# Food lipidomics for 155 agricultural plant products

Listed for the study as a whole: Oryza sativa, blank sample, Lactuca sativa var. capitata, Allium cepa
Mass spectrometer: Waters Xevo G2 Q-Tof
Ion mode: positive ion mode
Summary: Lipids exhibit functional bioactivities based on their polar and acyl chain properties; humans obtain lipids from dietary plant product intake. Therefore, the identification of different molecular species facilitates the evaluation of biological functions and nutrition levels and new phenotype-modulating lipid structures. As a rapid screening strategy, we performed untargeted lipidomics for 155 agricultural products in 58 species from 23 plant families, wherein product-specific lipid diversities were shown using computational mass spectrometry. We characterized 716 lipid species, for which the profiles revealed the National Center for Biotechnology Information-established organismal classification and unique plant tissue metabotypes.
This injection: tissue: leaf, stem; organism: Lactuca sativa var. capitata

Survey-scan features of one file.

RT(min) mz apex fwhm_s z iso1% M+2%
8.66 780.5252 2.6e2 3 - - -
8.66 706.6503 8.3e2 3 - - -
8.66 906.7624 5.2e2 3 - - -
8.66 921.7213 2.4e2 4 - - -
8.67 943.8623 6.6e2 2 - - -
8.67 338.3461 5.7e2 4 - - -
8.67 688.5029 3.0e2 3 - - -
8.67 838.7856 2.4e2 3 - - -
8.67 877.7855 5.9e2 2 - - -
8.67 756.5583 3.7e2 5 - - -
8.68 903.8040 8.0e2 2 - - -
8.68 929.8520 3.2e2 3 - - -
8.68 151.1251 2.6e2 2 - - -
8.69 199.1664 4.3e2 3 - - -
8.69 906.7390 4.3e2 3 - - -
8.69 712.6779 3.5e2 2 - - -
8.69 139.1277 3.1e2 2 - - -
8.69 411.3949 3.0e2 2 - - -
8.69 829.6859 2.8e2 3 - - -
8.69 889.8206 2.6e2 1 - - -
8.69 782.5663 5.9e2 3 - - -
8.69 905.7576 4.3e2 2 - - -
8.69 830.7166 2.8e2 3 - - -
8.70 395.3683 4.2e2 6 - - -
8.70 943.8432 3.8e2 1 - - -
8.70 904.8120 3.7e2 2 - - -
8.70 691.6194 7.1e2 2 - - -
8.70 149.0232 6.4e2 8 - - -
8.70 893.5312 5.5e2 3 - - -
8.70 279.1583 5.3e2 9 - - -
8.70 207.1609 3.2e2 2 - - -
8.70 708.6522 2.7e2 2 - - -
8.71 169.1322 7.8e2 3 - - -
8.71 183.1469 6.9e2 2 - - -
8.71 392.2889 3.4e2 3 - - -
8.71 167.0334 5.4e2 5 - - -
8.71 916.8295 4.8e2 2 - - -
8.71 693.7013 3.4e2 2 - - -
8.71 864.7706 2.8e2 1 - - -
8.71 427.3765 2.7e2 3 - - -
8.71 848.7739 2.5e2 2 - - -
8.71 903.8265 3.9e2 3 - - -
8.71 871.5567 3.8e2 3 - - -
8.71 1005.8592 2.8e2 2 - - -
8.71 1021.8697 2.4e2 4 - - -
8.71 992.8890 2.3e2 2 - - -
8.72 593.6247 6.0e2 3 - - -
8.72 875.8032 4.6e2 1 - - -
8.72 1006.8695 2.8e2 2 - - -
8.72 871.5836 2.6e2 2 - - -
8.72 190.9573 8.1e2 3 - - -
8.72 758.5565 3.7e2 2 - - -
8.72 1175.2177 3.6e2 2 - - -
8.73 717.4554 2.7e2 2 - - -
8.73 158.1552 2.7e2 1 - - -
8.73 904.8171 2.5e2 2 - - -
8.74 583.6242 7.3e2 3 - - -
8.74 594.6173 3.9e2 1 - - -
8.74 190.9599 9.7e2 5 - - -
8.74 863.8057 8.6e2 3 - - -
8.74 939.8250 4.3e2 2 1 44 -
8.74 410.3859 9.9e2 5 1 18 -
8.74 565.5836 7.5e2 3 - - -
8.74 338.3439 4.4e2 1 - - -
8.75 750.7077 8.1e2 3 - - -
8.75 826.7825 5.6e2 3 - - -
8.75 139.1181 3.8e2 4 - - -
8.75 715.5218 2.6e2 3 - - -
8.75 829.6860 2.4e2 1 - - -
8.75 952.8651 5.5e2 2 - - -
8.75 830.7268 2.3e2 2 - - -
8.76 758.5789 4.9e2 3 - - -
8.76 939.8088 3.2e2 4 - - -
8.76 851.7852 3.0e2 2 - - -
8.77 865.7960 5.3e2 2 - - -
8.77 995.8523 2.5e2 3 - - -
8.78 1247.2384 4.7e2 2 - - -
8.78 866.8113 3.5e2 3 1 54 -
8.78 1006.8366 2.8e2 3 - - -
8.78 850.7762 5.8e2 2 - - -
8.78 169.1383 4.4e2 3 - - -
8.78 995.9028 3.2e2 3 - - -
8.78 137.1071 2.8e2 2 - - -
8.78 608.6353 2.7e2 5 - - -
8.78 955.8348 2.3e2 3 - - -
8.78 151.1220 8.2e2 2 - - -
8.78 782.5554 3.7e2 2 - - -
8.78 826.7684 3.1e2 2 - - -
8.79 155.1158 3.0e2 3 - - -
8.79 1274.1778 3.0e2 2 - - -
8.79 829.7042 2.6e2 2 - - -
8.79 750.7145 9.0e2 4 - - -
8.79 149.9321 8.9e2 9 - - -
8.79 931.7626 4.7e2 4 - - -
8.79 752.7123 2.9e2 1 - - -
8.80 995.8771 4.5e2 4 - - -
8.80 1022.9051 3.9e2 1 - - -
8.80 781.5687 3.2e2 3 - - -
8.80 894.5538 3.0e2 1 - - -
8.80 853.7685 2.8e2 1 - - -
8.80 646.6621 2.7e2 2 - - -
8.80 1279.3653 2.6e2 2 - - -
8.80 958.8006 2.5e2 3 - - -
8.80 891.7852 2.4e2 3 - - -
8.80 410.3874 8.4e2 3 - - -
8.80 690.5122 5.1e2 3 - - -
8.81 964.8472 7.0e2 1 - - -
8.81 840.7706 6.6e2 4 - - -
8.81 929.8305 4.6e2 3 - - -
8.81 751.7292 4.4e2 4 - - -
8.81 1043.9042 3.3e2 2 - - -
8.81 980.8694 2.5e2 2 - - -
8.81 690.5041 5.1e2 3 - - -
8.81 825.7843 4.7e2 2 - - -
8.81 582.6243 2.3e2 2 - - -
8.81 188.9585 8.1e2 9 - - -
8.81 383.3641 7.3e2 4 - - -
8.82 993.8659 9.4e2 3 1 96 -
8.82 427.3821 2.9e2 4 - - -
8.82 209.0821 2.6e2 2 - - -
8.83 646.6487 8.2e2 3 - - -
8.83 840.7530 6.7e2 2 - - -
8.83 1023.9030 5.7e2 2 - - -
8.83 876.8116 4.3e2 1 - - -
8.83 234.0562 3.2e2 1 - - -
8.83 171.1540 2.5e2 2 - - -
8.83 383.3576 7.9e2 2 - - -
8.83 829.6870 4.0e2 2 - - -
8.83 692.6242 3.8e2 2 1 54 -
8.83 427.3714 3.0e2 2 - - -
8.83 891.8270 2.8e2 4 1 78 -
8.84 842.7861 3.6e2 1 - - -
8.84 851.7859 9.5e2 3 - - -
8.84 169.1347 8.4e2 5 - - -
8.84 955.8459 7.9e2 4 - - -
8.85 690.6353 5.7e2 2 - - -
8.85 780.5671 5.5e2 1 - - -
8.85 171.1475 2.6e2 3 - - -
8.85 207.1603 2.6e2 4 - - -
8.85 690.6082 1.0e3 1 - - -
8.85 199.1707 4.7e2 2 - - -
8.85 889.8151 3.8e2 3 1 59 -
8.85 932.7720 3.5e2 2 - - -
8.85 384.3717 2.6e2 1 - - -
8.85 688.4938 2.3e2 2 - - -
8.86 392.2823 6.2e2 2 - - -
8.86 854.7773 3.4e2 3 - - -
8.86 680.6330 3.4e2 2 - - -
8.86 791.7763 2.9e2 1 - - -
8.86 1042.8933 2.8e2 1 - - -
8.86 147.9308 1.0e3 2 - - -
8.86 993.8586 3.4e2 3 - - -
8.86 129.1044 3.0e2 6 - - -
8.86 545.5207 3.0e2 2 - - -
8.86 691.5086 2.6e2 2 - - -
8.86 413.2596 2.4e2 2 - - -
8.86 877.8274 4.8e2 2 - - -
8.86 894.5322 4.5e2 2 - - -
8.86 895.8296 3.0e2 2 - - -
8.86 758.5896 2.6e2 1 - - -
8.86 155.1185 2.4e2 4 - - -
8.87 888.8025 4.3e2 7 - - -
8.87 661.6592 4.3e2 2 - - -
8.87 662.6731 3.3e2 3 - - -
8.87 715.5148 3.3e2 2 - - -
8.87 695.4654 2.4e2 1 - - -
8.87 536.4462 2.4e2 2 - - -
8.87 151.1217 4.0e2 2 - - -
8.88 170.1300 9.6e2 18 - - -
8.88 678.6348 9.5e2 1 - - -
8.88 660.6722 9.4e2 5 - - -
8.88 914.8223 8.8e2 3 - - -
8.88 190.9576 8.0e2 3 - - -
8.88 395.3665 7.0e2 3 - - -
8.88 782.5582 3.8e2 2 - - -
8.88 871.5592 2.9e2 5 - - -
8.88 714.5036 2.9e2 4 - - -
8.88 1021.8260 2.6e2 2 - - -
8.88 840.7786 2.6e2 3 - - -
8.88 894.8089 2.5e2 2 - - -
8.88 679.6250 5.8e2 1 - - -
8.88 691.6369 5.2e2 2 - - -
8.88 427.3760 2.4e2 3 - - -
8.88 980.8421 2.4e2 3 - - -
8.89 915.8114 5.6e2 1 - - -
8.89 839.7952 2.5e2 5 - - -
8.89 618.6362 8.1e2 5 - - -
8.89 575.5058 2.6e2 2 - - -
8.90 167.0363 6.4e2 3 - - -
8.90 395.3716 6.3e2 3 - - -
8.90 879.6281 3.3e2 2 - - -
8.90 725.5278 3.1e2 3 - - -
8.90 925.5907 2.6e2 2 - - -
8.90 383.3537 2.5e2 3 - - -
8.90 678.6246 4.1e2 3 - - -
8.90 850.7743 4.0e2 2 - - -
8.90 338.3381 3.7e2 3 - - -
8.90 915.8394 2.7e2 2 - - -
8.91 618.6248 1.1e3 4 1 35 -
8.91 940.8301 5.5e2 5 - - -
